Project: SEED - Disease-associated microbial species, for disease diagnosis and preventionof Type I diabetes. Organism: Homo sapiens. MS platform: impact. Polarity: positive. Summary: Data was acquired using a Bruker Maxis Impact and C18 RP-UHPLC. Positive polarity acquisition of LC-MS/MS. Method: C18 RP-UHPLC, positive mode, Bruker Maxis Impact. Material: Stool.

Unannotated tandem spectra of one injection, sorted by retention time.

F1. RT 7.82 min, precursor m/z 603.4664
strong (>30%): 603.467
weak (<5%): 601.449 601.409 365.151 600.430 570.387 366.149 561.383 553.361 261.124 545.422 337.118 570.899

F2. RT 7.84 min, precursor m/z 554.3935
strong (>30%): 554.394
weak (<5%): 551.387 133.091 551.891 552.388 175.142 552.884 331.220

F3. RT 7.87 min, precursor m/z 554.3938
strong (>30%): 554.393
weak (<5%): 551.386 551.884 552.381 117.097 389.266

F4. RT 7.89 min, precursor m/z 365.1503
strong (>30%): 365.150
weak (<5%): 243.112

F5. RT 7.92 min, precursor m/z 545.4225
strong (>30%): 545.423
weak (<5%): 337.118 117.096 219.052 447.311 389.268 543.401 505.341 175.140 233.090 331.223

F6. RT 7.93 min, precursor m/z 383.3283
strong (>30%): 383.328

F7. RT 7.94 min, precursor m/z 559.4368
strong (>30%): 559.438
medium (5-30%): 557.369 557.422
weak (<5%): 556.407 555.893 557.308 556.867 557.860 441.336 261.152 325.209 337.125

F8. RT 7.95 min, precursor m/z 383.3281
strong (>30%): 383.327
weak (<5%): 331.223

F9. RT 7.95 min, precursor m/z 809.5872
strong (>30%): 809.588
weak (<5%): 495.277 807.558 337.121 806.582 805.566 449.322 806.511 806.029 805.613 338.116 496.283 805.502 184.082

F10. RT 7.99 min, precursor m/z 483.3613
strong (>30%): 483.361
medium (5-30%): 481.350 480.369 480.287 161.104 161.037 481.292 81.075

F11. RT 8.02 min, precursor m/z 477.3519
strong (>30%): 477.351
medium (5-30%): 307.120 363.185 251.058 475.327 308.127
weak (<5%): 364.192 252.059 419.252 423.210 439.333 474.392

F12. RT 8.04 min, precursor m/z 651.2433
strong (>30%): 337.118
medium (5-30%): 338.122 649.454 648.485
weak (<5%): 339.124 647.488 649.348 365.150 221.123 337.047

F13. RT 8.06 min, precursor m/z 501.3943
strong (>30%): 501.394
weak (<5%): 339.235 499.359 499.388 498.295 357.241

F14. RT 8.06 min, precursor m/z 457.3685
strong (>30%): 457.367
medium (5-30%): 455.368
weak (<5%): 421.361 437.356 439.369 422.363 438.360 440.375 175.153 215.151 133.106 187.153 403.343 455.288 121.105 95.087 193.168

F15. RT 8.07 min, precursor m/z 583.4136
strong (>30%): 583.414
weak (<5%): 177.118 133.090 89.063 581.388 580.407 567.466 117.096 267.164 85.104 337.118 581.310

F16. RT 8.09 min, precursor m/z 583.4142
strong (>30%): 583.414
weak (<5%): 580.403 580.911 133.090 581.412 177.120 267.165 89.063 117.096

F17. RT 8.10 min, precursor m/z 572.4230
strong (>30%): 337.115 569.402 261.121 365.150 117.097 447.305 175.140
medium (5-30%): 570.411 313.209 389.265 563.402 569.895 233.185 505.353 569.333 338.120 255.166 366.150 519.254 506.361 371.252 545.386

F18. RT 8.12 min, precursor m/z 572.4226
strong (>30%): 569.419 117.094 569.384 337.119 447.312 175.140 389.265 570.422 505.353 261.120 365.151 563.399 313.210 233.185 569.881 331.223 572.426 390.269
medium (5-30%): 429.302 99.085 564.402 570.378

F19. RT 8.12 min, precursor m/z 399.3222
strong (>30%): 399.322
medium (5-30%): 397.307
weak (<5%): 163.082 337.117 339.231 105.037 159.131 215.023

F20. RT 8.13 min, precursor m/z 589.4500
strong (>30%): 589.448
medium (5-30%): 587.418 233.087 586.431 317.183
weak (<5%): 519.281 587.915 337.122

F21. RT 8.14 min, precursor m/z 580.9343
strong (>30%): 117.095 577.894 175.137 579.376 505.354 233.185 389.264 448.311 267.168 447.307 563.400 578.400 506.359 313.212 331.224 577.392 99.083 157.109 203.117 371.256
medium (5-30%): 564.394

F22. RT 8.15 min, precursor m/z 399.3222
strong (>30%): 399.323
medium (5-30%): 397.306
weak (<5%): 337.119 311.304

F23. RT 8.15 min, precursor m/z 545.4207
strong (>30%): 545.420
medium (5-30%): 337.118 543.398
weak (<5%): 338.120 233.086 542.422 156.146 542.377

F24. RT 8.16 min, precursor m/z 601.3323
strong (>30%): 601.332 315.109
medium (5-30%): 545.268 259.043 527.257 179.075 499.262 471.192
weak (<5%): 528.263 316.112 546.270 501.277 599.433 443.195 472.197 177.035 445.211 500.265 215.053 260.048 365.146 427.201

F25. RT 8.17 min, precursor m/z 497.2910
strong (>30%): 497.291 441.226
medium (5-30%): 442.227 385.164 495.358 495.314
weak (<5%): 494.357 495.276 269.142 386.160 175.115 329.097

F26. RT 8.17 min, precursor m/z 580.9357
strong (>30%): 263.005 180.997 235.009
medium (5-30%): 244.994 319.070 237.060 199.009 219.014 162.986 216.998 153.001 393.145 449.210 264.007 375.132
weak (<5%): 275.078 337.083 291.072 191.016 281.015 117.095 236.013

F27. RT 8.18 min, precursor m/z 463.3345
strong (>30%): 463.334 461.338
weak (<5%): 460.369 293.155 121.106

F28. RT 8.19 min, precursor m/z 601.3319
strong (>30%): 601.332 315.108
medium (5-30%): 259.044 527.256 545.267 179.075 499.261 471.192 316.111 546.271
weak (<5%): 501.276 528.259 177.035 443.195 472.195 500.263 445.210 369.121 159.024 427.199 213.036 599.435

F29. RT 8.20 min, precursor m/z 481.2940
strong (>30%): 481.295
medium (5-30%): 425.231 479.359
weak (<5%): 479.323

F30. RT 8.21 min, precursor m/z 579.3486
strong (>30%): 263.004 180.996 235.009
medium (5-30%): 244.994 319.069 264.007 216.997 219.013 153.000 199.007 449.206 237.060 162.985 393.145 375.133
weak (<5%): 291.071 281.017 293.126 275.078 245.996 191.016 236.012
